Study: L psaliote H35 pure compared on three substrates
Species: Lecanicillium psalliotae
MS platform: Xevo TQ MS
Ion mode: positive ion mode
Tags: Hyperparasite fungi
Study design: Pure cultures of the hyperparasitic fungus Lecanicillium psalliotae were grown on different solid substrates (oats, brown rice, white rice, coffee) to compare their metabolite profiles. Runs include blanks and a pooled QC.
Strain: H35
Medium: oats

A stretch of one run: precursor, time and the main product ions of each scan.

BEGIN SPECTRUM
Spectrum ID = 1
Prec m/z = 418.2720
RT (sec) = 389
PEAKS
(358.2683 100%)
(388.2858 65%)
(360.2881 26%)
(241.1244 20%)
(400.2820 18%)
(297.1568 16%)
(403.2628 15%)
(401.2411 12%)
(401.2947 11%)
(257.1508 11%)
END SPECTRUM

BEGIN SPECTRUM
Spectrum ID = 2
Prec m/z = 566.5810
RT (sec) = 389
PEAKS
(184.1691 100%)
(184.0731 61%)
(549.5306 25%)
(185.0772 25%)
(441.2877 21%)
(185.1798 18%)
(529.3149 15%)
(316.1504 15%)
(366.3719 14%)
(127.1119 11%)
END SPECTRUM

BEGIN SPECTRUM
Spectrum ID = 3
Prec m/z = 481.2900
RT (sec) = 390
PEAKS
(481.2905 100%)
(435.2867 10%)
(466.2874 4%)
(463.2850 3%)
(421.2834 3%)
(463.2474 3%)
(381.2344 3%)
(203.1108 3%)
(452.1766 2%)
(403.2661 2%)
END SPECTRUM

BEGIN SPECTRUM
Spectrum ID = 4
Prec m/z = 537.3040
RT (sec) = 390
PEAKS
(497.3215 100%)
(166.0864 88%)
(184.0736 53%)
(425.2417 37%)
(329.1818 30%)
(498.3269 30%)
(350.1864 29%)
(180.1037 28%)
(278.1555 23%)
(351.1910 21%)
END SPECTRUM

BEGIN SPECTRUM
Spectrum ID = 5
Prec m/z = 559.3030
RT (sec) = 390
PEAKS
(400.3280 100%)
(491.1968 91%)
(542.2562 89%)
(521.2839 80%)
(544.2584 69%)
(256.1333 68%)
(491.2222 68%)
(541.2548 66%)
(501.2165 63%)
(447.1848 59%)
END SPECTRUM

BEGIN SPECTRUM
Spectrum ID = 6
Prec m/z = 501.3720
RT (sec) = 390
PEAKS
(294.2790 100%)
(236.1483 36%)
(482.3827 32%)
(483.3812 20%)
(295.2828 13%)
(461.2635 12%)
(86.0613 11%)
(463.2842 10%)
(276.2684 10%)
(264.2684 8%)
END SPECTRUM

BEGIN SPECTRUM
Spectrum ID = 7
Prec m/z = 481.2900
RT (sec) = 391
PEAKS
(481.2957 100%)
(423.2790 8%)
(453.2947 6%)
(260.1331 6%)
(167.0253 5%)
(463.2824 5%)
(407.2863 5%)
(439.2696 4%)
(331.2500 4%)
(439.3258 4%)
END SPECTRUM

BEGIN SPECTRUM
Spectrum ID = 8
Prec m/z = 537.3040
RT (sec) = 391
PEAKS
(498.2827 100%)
(497.3307 42%)
(184.0734 41%)
(166.0851 34%)
(278.1589 33%)
(495.3110 29%)
(180.1019 19%)
(499.2886 18%)
(497.3069 17%)
(424.2271 16%)
END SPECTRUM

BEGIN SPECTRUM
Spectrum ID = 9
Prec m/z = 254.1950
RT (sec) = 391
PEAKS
(237.2192 100%)
(135.1158 81%)
(219.2113 77%)
(254.1940 63%)
(121.1046 41%)
(159.1205 35%)
(220.2173 27%)
(109.0992 26%)
(172.1200 24%)
(225.1581 24%)
END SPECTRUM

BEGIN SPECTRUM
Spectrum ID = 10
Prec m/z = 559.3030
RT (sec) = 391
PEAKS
(491.2171 100%)
(394.1978 57%)
(522.2786 43%)
(298.1377 39%)
(284.1209 38%)
(439.7879 32%)
(542.3367 27%)
(283.1083 26%)
(410.2064 25%)
(299.1460 24%)
END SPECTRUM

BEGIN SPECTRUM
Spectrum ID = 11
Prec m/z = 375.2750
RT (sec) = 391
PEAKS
(251.1815 100%)
(183.1170 93%)
(293.2165 76%)
(249.1622 65%)
(250.1744 42%)
(253.1865 32%)
(251.1679 32%)
(181.0977 32%)
(211.1430 29%)
(307.2076 27%)
END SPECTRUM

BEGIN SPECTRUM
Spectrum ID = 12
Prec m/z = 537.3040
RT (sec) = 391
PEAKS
(498.2823 100%)
(499.2894 22%)
(166.0877 22%)
(184.0721 20%)
(278.1615 18%)
(495.3012 18%)
(425.2409 17%)
(497.3250 16%)
(276.1632 14%)
(423.2297 12%)
END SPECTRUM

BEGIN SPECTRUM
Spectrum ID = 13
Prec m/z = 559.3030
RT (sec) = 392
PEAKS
(559.3098 100%)
(491.2047 80%)
(402.3207 52%)
(254.1916 37%)
(180.0977 33%)
(93.0633 32%)
(296.1290 31%)
(449.2025 28%)
(285.1364 28%)
(541.3452 28%)
END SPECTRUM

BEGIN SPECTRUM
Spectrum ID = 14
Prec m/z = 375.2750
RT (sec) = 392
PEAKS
(293.2280 100%)
(251.1775 57%)
(237.1641 42%)
(253.1875 39%)
(157.0994 39%)
(263.1729 34%)
(294.1986 26%)
(252.1894 24%)
(249.1628 24%)
(297.2480 23%)
END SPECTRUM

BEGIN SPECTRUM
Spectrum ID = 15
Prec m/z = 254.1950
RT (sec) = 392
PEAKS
(135.1162 100%)
(237.2145 94%)
(219.2106 75%)
(197.1272 68%)
(212.1456 63%)
(254.1923 61%)
(219.2224 55%)
(237.2293 47%)
(133.0957 46%)
(109.0961 42%)
END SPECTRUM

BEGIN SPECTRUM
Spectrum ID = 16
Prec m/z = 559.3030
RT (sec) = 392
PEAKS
(559.2965 100%)
(514.3271 29%)
(249.1655 23%)
(543.3151 23%)
(541.3599 23%)
(521.2867 22%)
(375.2975 20%)
(403.2198 19%)
(499.3103 18%)
(193.1672 16%)
END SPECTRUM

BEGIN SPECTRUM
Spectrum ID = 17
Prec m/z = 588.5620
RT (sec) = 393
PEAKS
(308.2948 100%)
(306.2787 92%)
(326.3026 36%)
(309.2983 27%)
(324.2912 24%)
(258.0783 21%)
(307.2807 18%)
(327.3095 6%)
(325.2968 6%)
END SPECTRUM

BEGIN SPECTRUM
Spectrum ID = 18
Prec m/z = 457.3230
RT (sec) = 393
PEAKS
(425.3039 100%)
(457.3298 90%)
(407.2953 32%)
(431.3270 32%)
(426.3172 13%)
(426.2979 12%)
(408.2990 12%)
(432.3242 12%)
(283.1656 11%)
(439.3142 11%)
END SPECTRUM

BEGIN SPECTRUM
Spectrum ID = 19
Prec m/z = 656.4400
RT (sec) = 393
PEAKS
(248.0928 100%)
(249.0968 22%)
(226.1434 12%)
(640.3525 8%)
(447.1985 6%)
(483.3380 6%)
(335.1861 6%)
(111.0809 6%)
(639.3804 6%)
(244.1576 6%)
END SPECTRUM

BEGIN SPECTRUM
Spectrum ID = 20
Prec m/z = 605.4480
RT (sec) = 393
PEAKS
(558.2840 100%)
(575.2963 98%)
(573.2869 97%)
(556.2655 74%)
(576.3070 44%)
(575.3293 33%)
(574.2941 30%)
(299.1482 23%)
(559.2855 18%)
(557.2823 18%)
END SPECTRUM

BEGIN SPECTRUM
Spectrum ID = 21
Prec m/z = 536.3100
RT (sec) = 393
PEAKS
(440.2448 100%)
(536.3035 84%)
(423.2252 57%)
(166.0875 51%)
(519.2896 42%)
(180.1000 40%)
(495.3045 37%)
(518.3030 29%)
(379.2408 29%)
(405.3068 29%)
END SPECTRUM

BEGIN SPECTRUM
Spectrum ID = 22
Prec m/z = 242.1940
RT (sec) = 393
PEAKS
(242.1951 100%)
(226.0956 52%)
(145.1031 49%)
(159.1178 43%)
(187.1194 40%)
(174.1065 36%)
(210.0949 34%)
(133.0939 34%)
(215.1388 33%)
(187.1101 30%)
END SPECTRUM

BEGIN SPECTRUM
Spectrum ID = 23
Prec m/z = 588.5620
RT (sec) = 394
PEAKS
(306.2786 100%)
(308.2935 89%)
(326.3035 28%)
(324.2909 27%)
(309.2948 23%)
(307.2837 20%)
(327.3049 7%)
(258.0812 6%)
END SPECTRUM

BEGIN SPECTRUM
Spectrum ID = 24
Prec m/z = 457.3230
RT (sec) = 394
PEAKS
(431.3278 100%)
(425.3032 36%)
(235.1787 36%)
(263.1740 27%)
(440.3246 20%)
(432.3384 16%)
(432.3110 14%)
(407.2894 11%)
(427.3074 10%)
(441.3337 8%)
END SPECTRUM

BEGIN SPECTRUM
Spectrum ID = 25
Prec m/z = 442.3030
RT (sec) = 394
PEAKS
(442.3096 100%)
(425.3069 38%)
(424.2903 25%)
(323.1904 12%)
(397.3050 11%)
(111.0766 11%)
(423.2946 11%)
(355.1992 10%)
(214.1332 9%)
(427.3456 9%)
END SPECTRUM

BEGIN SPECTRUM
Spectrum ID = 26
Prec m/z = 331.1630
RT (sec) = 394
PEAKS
(291.2329 100%)
(275.0903 97%)
(93.0735 74%)
(291.1441 71%)
(272.1316 62%)
(231.0998 61%)
(265.1078 59%)
(245.1133 57%)
(263.1175 51%)
(234.1081 48%)
END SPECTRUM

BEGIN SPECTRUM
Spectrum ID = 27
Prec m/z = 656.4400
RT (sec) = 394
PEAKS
(248.0928 100%)
(249.0935 13%)
(640.3918 9%)
(393.3179 7%)
(201.1287 5%)
(226.1424 4%)
END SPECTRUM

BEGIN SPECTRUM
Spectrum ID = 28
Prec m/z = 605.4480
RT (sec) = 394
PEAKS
(575.3109 100%)
(558.2712 56%)
(573.2896 48%)
(556.2647 38%)
(605.4427 33%)
(575.3317 33%)
(299.1468 27%)
(420.3126 25%)
(559.2842 25%)
(574.2925 22%)
END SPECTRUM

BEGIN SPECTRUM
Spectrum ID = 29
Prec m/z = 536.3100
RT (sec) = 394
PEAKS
(391.2970 100%)
(440.2427 74%)
(267.1754 72%)
(495.3045 43%)
(380.2204 39%)
(536.3046 37%)
(137.0610 33%)
(166.0861 33%)
(329.1897 33%)
(425.2361 30%)
END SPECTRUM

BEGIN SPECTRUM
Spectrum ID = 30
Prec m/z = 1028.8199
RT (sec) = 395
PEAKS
(447.2878 100%)
(226.1409 45%)
(244.1534 27%)
(151.1094 19%)
(605.3190 18%)
(607.3406 15%)
(133.1004 13%)
(448.2963 12%)
(109.0987 8%)
(844.5563 8%)
END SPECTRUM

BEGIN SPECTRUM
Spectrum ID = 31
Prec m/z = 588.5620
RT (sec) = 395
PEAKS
(306.2790 100%)
(308.2946 100%)
(324.2905 40%)
(326.3040 40%)
(307.2794 28%)
(309.2989 20%)
(258.0763 14%)
(298.1425 10%)
(408.2147 8%)
(573.2891 7%)
END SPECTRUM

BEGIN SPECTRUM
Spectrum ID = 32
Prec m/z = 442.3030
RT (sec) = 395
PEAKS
(425.3172 100%)
(415.3219 90%)
(423.2919 51%)
(96.0926 38%)
(426.3098 33%)
(413.3109 31%)
(254.1231 22%)
(243.1561 21%)
(424.3297 19%)
(423.2655 17%)
END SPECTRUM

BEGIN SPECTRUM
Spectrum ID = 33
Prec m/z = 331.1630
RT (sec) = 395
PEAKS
(275.0828 100%)
(276.0867 11%)
(235.0944 5%)
(257.0793 4%)
(173.1323 4%)
END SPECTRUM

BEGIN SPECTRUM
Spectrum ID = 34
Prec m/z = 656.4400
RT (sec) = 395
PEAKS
(248.0902 100%)
(393.3148 14%)
(249.0971 13%)
(656.4307 10%)
(640.3946 8%)
(514.1225 7%)
(375.3029 6%)
(269.1981 5%)
(201.1277 5%)
(627.3203 4%)
END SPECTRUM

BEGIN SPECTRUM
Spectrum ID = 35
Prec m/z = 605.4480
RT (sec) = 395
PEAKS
(575.3094 100%)
(558.2863 69%)
(576.3074 29%)
(573.2846 27%)
(556.2565 24%)
(590.3009 21%)
(559.2785 17%)
(575.2602 16%)
(556.2780 14%)
(299.1318 13%)
END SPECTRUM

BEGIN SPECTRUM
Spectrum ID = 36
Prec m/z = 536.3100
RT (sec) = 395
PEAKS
(497.3233 100%)
(498.3239 21%)
(391.3003 18%)
(495.3010 11%)
(392.2981 8%)
(363.3089 6%)
(440.2387 6%)
(305.1822 5%)
(494.3098 5%)
(409.3145 5%)
END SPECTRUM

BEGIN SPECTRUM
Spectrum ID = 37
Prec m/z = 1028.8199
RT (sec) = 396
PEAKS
(447.2831 100%)
(634.1431 58%)
(855.6888 35%)
(520.0812 33%)
(569.3125 24%)
(226.1390 24%)
(109.1068 23%)
(575.3187 18%)
(571.2707 15%)
(571.2982 15%)
END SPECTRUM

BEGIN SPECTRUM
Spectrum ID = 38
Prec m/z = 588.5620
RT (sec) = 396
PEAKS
(306.2789 100%)
(308.2901 76%)
(308.3043 36%)
(326.3046 30%)
(324.2890 28%)
(307.2826 24%)
(298.1365 23%)
(573.2906 19%)
(408.2126 18%)
(309.2987 18%)
END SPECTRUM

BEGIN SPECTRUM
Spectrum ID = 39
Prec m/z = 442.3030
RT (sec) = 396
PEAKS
(425.3053 100%)
(415.3231 88%)
(442.2964 67%)
(301.1838 41%)
(397.3078 33%)
(391.2973 31%)
(407.2884 28%)
(416.3213 26%)
(281.1676 24%)
(424.2907 23%)
END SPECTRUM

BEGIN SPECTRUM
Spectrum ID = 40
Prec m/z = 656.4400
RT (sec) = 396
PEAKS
(248.0914 100%)
(526.3563 23%)
(249.0954 17%)
(136.0627 16%)
(482.3026 16%)
(498.1480 15%)
(247.1489 14%)
(221.1354 14%)
(249.1576 11%)
(253.1361 9%)
END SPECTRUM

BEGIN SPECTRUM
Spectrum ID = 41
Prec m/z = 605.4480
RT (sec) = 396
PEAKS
(575.2981 100%)
(558.2811 87%)
(573.2881 59%)
(572.2844 48%)
(556.2626 40%)
(555.2557 40%)
(420.3149 24%)
(574.2921 21%)
(495.2391 16%)
(505.2273 15%)
END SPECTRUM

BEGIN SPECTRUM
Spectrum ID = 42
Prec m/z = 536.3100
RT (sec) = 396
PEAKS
(497.3269 100%)
(495.2957 20%)
(498.3409 17%)
(498.3138 17%)
(166.0869 17%)
(495.3225 13%)
(497.2832 13%)
(465.2906 13%)
(496.3125 10%)
(276.1611 8%)
END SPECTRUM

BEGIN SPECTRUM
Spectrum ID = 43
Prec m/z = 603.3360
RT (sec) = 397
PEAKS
(571.2756 100%)
(554.2490 93%)
(572.2786 36%)
(555.2592 25%)
(297.1345 19%)
(573.2783 17%)
(503.2134 16%)
(461.2046 14%)
(586.2763 10%)
(254.0793 10%)
END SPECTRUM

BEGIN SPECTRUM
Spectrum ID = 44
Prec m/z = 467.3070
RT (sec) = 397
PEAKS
(467.3126 100%)
(429.2053 24%)
(425.3013 11%)
(429.2278 5%)
(425.2758 5%)
(430.2104 4%)
(426.3023 4%)
(343.2288 4%)
(451.2956 3%)
(407.2996 3%)
END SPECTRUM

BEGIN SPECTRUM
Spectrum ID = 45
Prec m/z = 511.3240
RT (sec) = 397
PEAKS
(469.3192 100%)
(469.2916 35%)
(481.3050 21%)
(470.3154 16%)
(247.2085 15%)
(468.3137 15%)
(419.2798 14%)
(283.2585 13%)
(368.2823 13%)
(439.2224 13%)
END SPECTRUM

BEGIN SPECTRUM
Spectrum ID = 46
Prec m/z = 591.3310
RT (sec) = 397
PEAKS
(573.2976 100%)
(298.1393 80%)
(559.2756 72%)
(297.1288 48%)
(559.2542 38%)
(299.1422 33%)
(408.2240 32%)
(574.2896 29%)
(408.2084 28%)
(309.3024 25%)
END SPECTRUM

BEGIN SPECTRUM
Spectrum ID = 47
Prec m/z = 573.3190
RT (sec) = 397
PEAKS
(298.1409 100%)
(408.2180 66%)
(299.1442 62%)
(556.2619 48%)
(505.2194 42%)
(435.2374 40%)
(270.1468 24%)
(437.2461 24%)
(443.3209 24%)
(556.1946 24%)
END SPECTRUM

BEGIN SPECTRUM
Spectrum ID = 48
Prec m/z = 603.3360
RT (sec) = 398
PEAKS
(571.2781 100%)
(554.2505 75%)
(573.2838 58%)
(572.2768 49%)
(556.2628 19%)
(555.2553 17%)
(297.1313 16%)
(574.2831 13%)
(570.2528 13%)
(563.3007 12%)
END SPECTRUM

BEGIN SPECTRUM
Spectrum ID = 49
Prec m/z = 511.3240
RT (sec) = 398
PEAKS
(469.3189 100%)
(511.3317 29%)
(470.3178 19%)
(468.3135 17%)
(479.2740 6%)
(468.2891 4%)
END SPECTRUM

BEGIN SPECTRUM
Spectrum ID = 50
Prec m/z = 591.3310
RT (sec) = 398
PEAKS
(553.3158 100%)
(559.2807 89%)
(573.2917 84%)
(298.1376 59%)
(408.2142 47%)
(297.1354 41%)
(299.1465 35%)
(560.2800 34%)
(561.2994 28%)
(523.2317 25%)
END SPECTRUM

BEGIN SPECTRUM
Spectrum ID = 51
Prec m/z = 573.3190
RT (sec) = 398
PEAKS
(298.1422 100%)
(408.2131 86%)
(535.2864 84%)
(535.3133 78%)
(505.2278 36%)
(435.2291 29%)
(536.3019 27%)
(299.1448 26%)
(181.0532 25%)
(393.2165 23%)
END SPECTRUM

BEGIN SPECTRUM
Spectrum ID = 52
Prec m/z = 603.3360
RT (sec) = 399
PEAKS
(571.2787 100%)
(554.2469 76%)
(573.2873 71%)
(572.2544 54%)
(556.2654 39%)
(574.2847 32%)
(555.2518 26%)
(572.2868 26%)
(297.1329 17%)
(570.2515 14%)
END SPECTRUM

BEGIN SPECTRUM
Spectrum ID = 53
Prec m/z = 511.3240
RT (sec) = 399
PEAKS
(469.3187 100%)
(511.3165 20%)
(468.3188 18%)
(470.3197 16%)
(479.2886 4%)
END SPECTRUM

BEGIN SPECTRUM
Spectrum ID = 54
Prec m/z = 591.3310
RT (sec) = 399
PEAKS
(559.2792 100%)
(298.1421 60%)
(284.1261 59%)
(307.2764 50%)
(573.2931 48%)
(306.2744 40%)
(308.1541 40%)
(553.3046 39%)
(285.1327 39%)
(308.2780 37%)
END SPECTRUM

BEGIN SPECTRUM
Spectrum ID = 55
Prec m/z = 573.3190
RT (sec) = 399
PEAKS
(535.3051 100%)
(535.2852 47%)
(535.3902 40%)
(408.2238 30%)
(461.2129 28%)
(299.1459 28%)
(533.3220 26%)
(298.1402 20%)
(535.4813 16%)
(270.1377 16%)
END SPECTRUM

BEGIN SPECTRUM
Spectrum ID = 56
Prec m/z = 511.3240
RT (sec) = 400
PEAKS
(465.3342 100%)
(447.3261 55%)
(469.3222 46%)
(466.3397 39%)
(511.3224 36%)
(341.2156 21%)
(493.3290 18%)
(448.3319 16%)
(339.1995 15%)
(95.0873 10%)
END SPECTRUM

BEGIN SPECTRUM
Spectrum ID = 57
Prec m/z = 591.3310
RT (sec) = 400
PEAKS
(559.2783 100%)
(308.2902 77%)
(306.2730 73%)
(299.1558 57%)
(561.2714 51%)
(186.0307 48%)
(314.1247 48%)
(306.0567 44%)
(307.2845 41%)
(465.3633 41%)
END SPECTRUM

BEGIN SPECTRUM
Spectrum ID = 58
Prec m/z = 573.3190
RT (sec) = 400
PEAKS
(535.3884 100%)
(533.3237 19%)
(535.3012 15%)
(536.3865 9%)
(555.2664 7%)
(91.0503 7%)
(543.3467 5%)
(270.1442 5%)
(359.1164 5%)
(534.3109 4%)
END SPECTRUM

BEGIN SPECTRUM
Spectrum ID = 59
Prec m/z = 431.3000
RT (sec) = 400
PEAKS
(413.3022 100%)
(395.2920 45%)
(414.3116 31%)
(413.3205 21%)
(271.1722 14%)
(369.3108 9%)
(367.3120 8%)
(396.2896 8%)
(372.3000 8%)
(253.1607 8%)
END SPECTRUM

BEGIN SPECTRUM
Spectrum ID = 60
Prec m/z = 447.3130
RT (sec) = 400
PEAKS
(323.1984 100%)
(321.1842 90%)
(322.1887 78%)
(277.1982 60%)
(403.3339 37%)
(324.2043 23%)
(401.3240 18%)
(277.1834 17%)
(251.1808 17%)
(404.3262 15%)
END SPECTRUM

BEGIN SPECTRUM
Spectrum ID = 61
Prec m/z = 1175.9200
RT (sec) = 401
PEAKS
(575.3005 100%)
(803.4418 53%)
(989.5449 25%)
(990.5659 24%)
(1115.6652 22%)
(623.3700 19%)
(383.8008 16%)
(804.4507 15%)
(563.3505 11%)
(1116.6909 9%)
END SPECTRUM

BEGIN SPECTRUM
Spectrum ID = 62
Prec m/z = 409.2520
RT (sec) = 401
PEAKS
(249.1631 100%)
(250.1674 28%)
(321.2245 22%)
(391.2623 20%)
(251.1787 18%)
(279.2163 14%)
(171.1144 12%)
(267.1761 11%)
(391.2901 11%)
(131.0823 10%)
END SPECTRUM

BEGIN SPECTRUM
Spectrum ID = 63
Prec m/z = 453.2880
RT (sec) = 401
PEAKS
(334.2839 100%)
(120.0826 68%)
(421.2760 64%)
(119.0841 58%)
(408.2784 54%)
(434.2706 51%)
(374.2917 50%)
(415.4897 50%)
(281.1501 48%)
(425.3009 47%)
END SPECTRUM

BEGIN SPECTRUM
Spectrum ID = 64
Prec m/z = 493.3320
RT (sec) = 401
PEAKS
(447.3232 100%)
(493.3252 96%)
(321.1813 65%)
(448.3291 49%)
(451.3183 47%)
(475.3285 44%)
(322.1913 42%)
(477.3000 38%)
(430.3188 37%)
(453.2953 35%)
END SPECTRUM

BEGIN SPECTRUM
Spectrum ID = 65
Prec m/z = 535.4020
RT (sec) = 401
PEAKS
(495.3062 100%)
(496.3119 57%)
(493.2767 36%)
(497.3170 35%)
(497.2835 35%)
(493.2971 32%)
(494.2971 25%)
(495.3443 19%)
(262.2560 17%)
(280.1530 14%)
END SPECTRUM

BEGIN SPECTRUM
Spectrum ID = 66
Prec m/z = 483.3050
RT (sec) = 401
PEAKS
(445.2742 100%)
(483.2978 56%)
(468.3533 29%)
(446.2685 17%)
(233.1883 14%)
(378.3195 14%)
(408.2854 14%)
(465.3082 12%)
(419.2517 9%)
(405.2418 8%)
END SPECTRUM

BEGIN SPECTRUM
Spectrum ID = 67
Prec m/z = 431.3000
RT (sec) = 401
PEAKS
(413.3101 100%)
(203.0498 50%)
(353.1621 46%)
(311.2805 43%)
(391.3028 37%)
(400.1152 31%)
(393.2686 28%)
(241.1592 26%)
(287.2304 25%)
(386.3073 25%)
END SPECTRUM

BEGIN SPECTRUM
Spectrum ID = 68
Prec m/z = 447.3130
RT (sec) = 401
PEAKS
(109.1029 100%)
(322.1891 86%)
(321.1877 83%)
(305.1841 66%)
(130.0489 65%)
(401.3221 56%)
(394.2823 56%)
(223.1482 51%)
(323.2004 42%)
(83.0867 36%)
END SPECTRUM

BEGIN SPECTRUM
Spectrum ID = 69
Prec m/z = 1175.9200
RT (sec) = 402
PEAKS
(575.2886 100%)
(575.3094 99%)
(803.4405 55%)
(306.2804 51%)
(307.2932 44%)
(306.2595 35%)
(971.5571 25%)
(324.2823 23%)
(165.1709 22%)
(947.5386 22%)
END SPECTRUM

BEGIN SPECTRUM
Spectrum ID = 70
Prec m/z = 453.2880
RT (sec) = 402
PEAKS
(453.2943 100%)
(91.0535 8%)
(407.2781 7%)
(286.1519 6%)
(437.3021 6%)
(422.3179 5%)
(437.2408 5%)
(165.0888 5%)
(435.2512 5%)
(397.3232 4%)
END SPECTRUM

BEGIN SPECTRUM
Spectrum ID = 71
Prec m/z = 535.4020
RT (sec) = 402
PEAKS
(495.3070 100%)
(496.3117 36%)
(497.2872 10%)
(493.2911 8%)
(262.2519 6%)
(497.3412 5%)
(497.3107 5%)
(494.2907 5%)
(423.2247 4%)
END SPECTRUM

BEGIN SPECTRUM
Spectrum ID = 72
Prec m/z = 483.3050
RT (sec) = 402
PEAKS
(445.2667 100%)
(446.2611 26%)
(468.3374 22%)
(443.2484 17%)
(231.0460 14%)
(446.2860 14%)
(464.3314 12%)
(253.1261 10%)
(337.2560 10%)
(465.3111 10%)
END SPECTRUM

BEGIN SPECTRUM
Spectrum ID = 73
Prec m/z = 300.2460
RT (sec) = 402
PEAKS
(283.1686 100%)
(212.1434 89%)
(282.1527 69%)
(209.1289 62%)
(159.0841 61%)
(175.0759 61%)
(199.1502 46%)
(123.0776 45%)
(201.1269 38%)
(285.1656 36%)
END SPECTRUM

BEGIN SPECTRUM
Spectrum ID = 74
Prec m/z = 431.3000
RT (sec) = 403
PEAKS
(431.3006 100%)
(166.0996 48%)
(175.1463 33%)
(396.3046 29%)
(298.0797 24%)
(385.3339 24%)
(389.2222 23%)
(415.2391 23%)
(390.3375 21%)
(147.1176 20%)
END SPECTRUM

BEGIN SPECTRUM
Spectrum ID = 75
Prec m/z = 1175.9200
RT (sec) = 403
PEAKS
(573.2895 100%)
(306.2790 69%)
(1173.6929 47%)
(947.5378 40%)
(1060.5634 39%)
(574.3019 38%)
(459.1742 26%)
(575.2988 26%)
(376.3187 24%)
(1061.5498 21%)
END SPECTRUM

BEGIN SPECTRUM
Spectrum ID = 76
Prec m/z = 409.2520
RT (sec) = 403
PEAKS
(391.2924 100%)
(390.2979 47%)
(207.1098 47%)
(265.1610 47%)
(335.2456 45%)
(395.2838 43%)
(325.2106 41%)
(107.0835 39%)
(135.1154 37%)
(392.3052 35%)
END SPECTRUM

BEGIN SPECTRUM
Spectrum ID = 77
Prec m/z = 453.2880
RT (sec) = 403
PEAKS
(453.2861 100%)
(419.2864 39%)
(187.1064 34%)
(393.2553 34%)
(407.2801 27%)
(163.1472 25%)
(435.3167 23%)
(230.1527 22%)
(418.1815 21%)
(393.2801 20%)
END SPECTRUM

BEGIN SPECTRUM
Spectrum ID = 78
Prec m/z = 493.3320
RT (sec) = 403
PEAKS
(451.3061 100%)
(485.2962 96%)
(453.2931 54%)
(135.0452 47%)
(315.1591 40%)
(477.3017 36%)
(217.1139 33%)
(114.0527 29%)
(454.3289 28%)
(422.2627 28%)
END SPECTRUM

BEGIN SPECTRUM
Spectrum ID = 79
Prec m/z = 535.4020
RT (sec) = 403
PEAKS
(495.3112 100%)
(496.3094 33%)
(166.0885 30%)
(493.2900 20%)
(495.2700 18%)
(497.3220 16%)
(180.0950 16%)
(83.0891 15%)
(497.2846 14%)
(494.3067 14%)
END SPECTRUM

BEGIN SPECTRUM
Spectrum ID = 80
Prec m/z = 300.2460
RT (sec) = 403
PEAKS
(262.1184 100%)
(207.1197 36%)
(263.2307 28%)
(217.0884 24%)
(143.0835 23%)
(239.1361 22%)
(163.1514 20%)
(255.1801 20%)
(173.0956 18%)
(185.0630 17%)
END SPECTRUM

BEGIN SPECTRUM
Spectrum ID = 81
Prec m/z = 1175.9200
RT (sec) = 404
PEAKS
(573.2894 100%)
(574.2944 76%)
(760.4146 56%)
(593.3065 54%)
(659.3922 51%)
(1012.6068 51%)
(827.5184 48%)
(1173.6814 46%)
(589.2849 46%)
(623.3809 44%)
END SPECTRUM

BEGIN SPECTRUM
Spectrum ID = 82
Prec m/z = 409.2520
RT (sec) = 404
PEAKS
(390.2941 100%)
(161.1335 89%)
(267.1750 83%)
(171.1155 62%)
(183.0722 54%)
(393.3030 53%)
(96.0488 52%)
(217.1972 51%)
(197.1338 50%)
(367.2871 49%)
END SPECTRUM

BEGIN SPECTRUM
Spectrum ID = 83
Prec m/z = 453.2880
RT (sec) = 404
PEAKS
(357.2388 100%)
(149.1313 88%)
(415.2504 78%)
(421.2648 78%)
(342.2203 69%)
(438.2943 56%)
(437.2784 48%)
(383.2268 48%)
(327.2246 41%)
(122.0719 40%)
END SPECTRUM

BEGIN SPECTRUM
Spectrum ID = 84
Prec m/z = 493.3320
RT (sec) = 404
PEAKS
(451.3172 100%)
(452.3122 69%)
(477.2943 55%)
(451.3015 50%)
(422.1644 46%)
(449.3120 44%)
(89.0652 41%)
(463.2766 41%)
(412.2457 38%)
(460.3539 35%)
END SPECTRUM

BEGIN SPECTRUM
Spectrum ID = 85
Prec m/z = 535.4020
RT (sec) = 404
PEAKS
(495.3074 100%)
(497.2941 47%)
(276.1499 40%)
(494.3236 35%)
(166.0863 32%)
(497.3242 29%)
(381.2190 28%)
(493.2745 26%)
(495.3480 24%)
(496.3138 24%)
END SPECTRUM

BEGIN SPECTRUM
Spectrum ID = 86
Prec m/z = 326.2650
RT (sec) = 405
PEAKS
(309.2811 100%)
(308.2965 64%)
(310.2836 32%)
(247.2423 15%)
(265.2529 8%)
(107.0849 7%)
(81.0720 6%)
(248.2472 5%)
(95.0862 5%)
(62.0601 4%)
END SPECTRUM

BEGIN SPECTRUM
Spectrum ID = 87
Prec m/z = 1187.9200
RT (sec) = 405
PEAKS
(575.3000 100%)
(801.4178 85%)
(573.2880 62%)
(473.1846 62%)
(1014.0337 57%)
(803.4373 55%)
(1130.6783 41%)
(1129.6781 40%)
(1087.6304 31%)
(1073.5978 28%)
END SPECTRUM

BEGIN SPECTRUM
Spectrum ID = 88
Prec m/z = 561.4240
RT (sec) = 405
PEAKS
(375.3052 100%)
(376.3091 38%)
(394.3238 38%)
(521.2889 14%)
(268.1851 12%)
(361.2888 11%)
(395.3252 9%)
(250.1702 6%)
(169.1009 6%)
(523.2917 5%)
END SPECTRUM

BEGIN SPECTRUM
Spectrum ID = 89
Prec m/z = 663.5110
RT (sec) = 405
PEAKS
(551.3340 100%)
(646.6234 79%)
(262.2554 50%)
(250.1664 40%)
(348.2463 39%)
(351.2498 33%)
(280.2581 32%)
(607.3959 24%)
(227.1414 22%)
(608.4102 22%)
END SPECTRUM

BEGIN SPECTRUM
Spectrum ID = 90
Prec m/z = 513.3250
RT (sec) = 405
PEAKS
(475.2819 100%)
(430.2821 49%)
(474.2505 44%)
(473.2652 39%)
(497.3486 39%)
(428.2702 39%)
(374.2295 37%)
(396.4130 20%)
(494.3254 19%)
(360.2531 18%)
END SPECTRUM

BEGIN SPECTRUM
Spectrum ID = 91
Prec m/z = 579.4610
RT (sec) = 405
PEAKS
(539.3338 100%)
(541.3317 94%)
(184.1687 92%)
(231.0698 76%)
(537.3220 63%)
(538.3214 63%)
(266.2519 57%)
(549.2776 46%)
(463.2776 43%)
(377.2911 38%)
END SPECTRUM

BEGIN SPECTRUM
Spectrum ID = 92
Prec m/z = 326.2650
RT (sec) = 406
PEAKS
(309.2798 100%)
(308.2950 43%)
(310.2815 23%)
(247.2432 10%)
(62.0593 9%)
(265.2515 7%)
(135.1173 7%)
(121.1015 4%)
END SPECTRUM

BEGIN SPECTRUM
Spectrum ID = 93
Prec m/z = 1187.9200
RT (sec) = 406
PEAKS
(575.3086 100%)
(803.4227 59%)
(575.2838 38%)
(1129.6685 33%)
(803.4572 31%)
(801.4048 31%)
(989.5662 31%)
(1073.6072 29%)
(985.5668 27%)
(576.3098 23%)
END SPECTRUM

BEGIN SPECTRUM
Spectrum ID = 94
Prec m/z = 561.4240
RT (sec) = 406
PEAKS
(375.3046 100%)
(523.2964 59%)
(394.3282 50%)
(268.1794 39%)
(376.3092 27%)
(490.3135 27%)
(491.2720 20%)
(506.2961 17%)
(365.1722 15%)
(524.3162 14%)
END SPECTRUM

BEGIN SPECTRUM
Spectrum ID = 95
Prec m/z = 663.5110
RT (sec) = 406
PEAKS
(552.3261 100%)
(280.2574 76%)
(551.3242 72%)
(646.6190 72%)
(607.3911 60%)
(607.3464 45%)
(647.4810 41%)
(622.4465 32%)
(608.3998 32%)
(463.2660 28%)
END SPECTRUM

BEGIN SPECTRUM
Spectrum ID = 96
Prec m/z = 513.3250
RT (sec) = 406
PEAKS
(513.3216 100%)
(475.2855 22%)
(483.3244 7%)
(475.3112 7%)
(495.3768 5%)
(259.1793 5%)
(388.2003 4%)
(473.5742 4%)
(463.3146 3%)
(230.0984 3%)
END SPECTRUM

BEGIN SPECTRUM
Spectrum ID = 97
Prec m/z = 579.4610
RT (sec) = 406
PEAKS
(539.2908 100%)
(343.3903 85%)
(539.3628 57%)
(283.2340 56%)
(560.3870 55%)
(538.2870 40%)
(457.8288 39%)
(540.3311 37%)
(463.2703 32%)
(463.2925 28%)
END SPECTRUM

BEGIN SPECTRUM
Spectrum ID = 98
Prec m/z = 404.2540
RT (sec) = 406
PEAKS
(389.2832 100%)
(195.1136 60%)
(301.1944 45%)
(225.1241 42%)
(374.2830 42%)
(227.1414 41%)
(367.2455 40%)
(373.2934 39%)
(182.0800 35%)
(305.1829 32%)
END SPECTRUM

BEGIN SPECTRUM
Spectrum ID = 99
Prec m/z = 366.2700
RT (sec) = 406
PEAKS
(306.2792 100%)
(307.2819 30%)
(326.3059 29%)
(327.3115 7%)
(324.2754 5%)
(324.2893 5%)
(119.0886 5%)
(246.2270 4%)
END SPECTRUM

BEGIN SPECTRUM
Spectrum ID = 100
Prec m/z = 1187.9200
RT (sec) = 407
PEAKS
(804.4511 100%)
(1074.5714 75%)
(743.4238 67%)
(575.3022 55%)
(639.3859 55%)
(1073.5867 48%)
(133.1108 38%)
(796.1656 38%)
(573.2931 36%)
(990.5527 33%)
END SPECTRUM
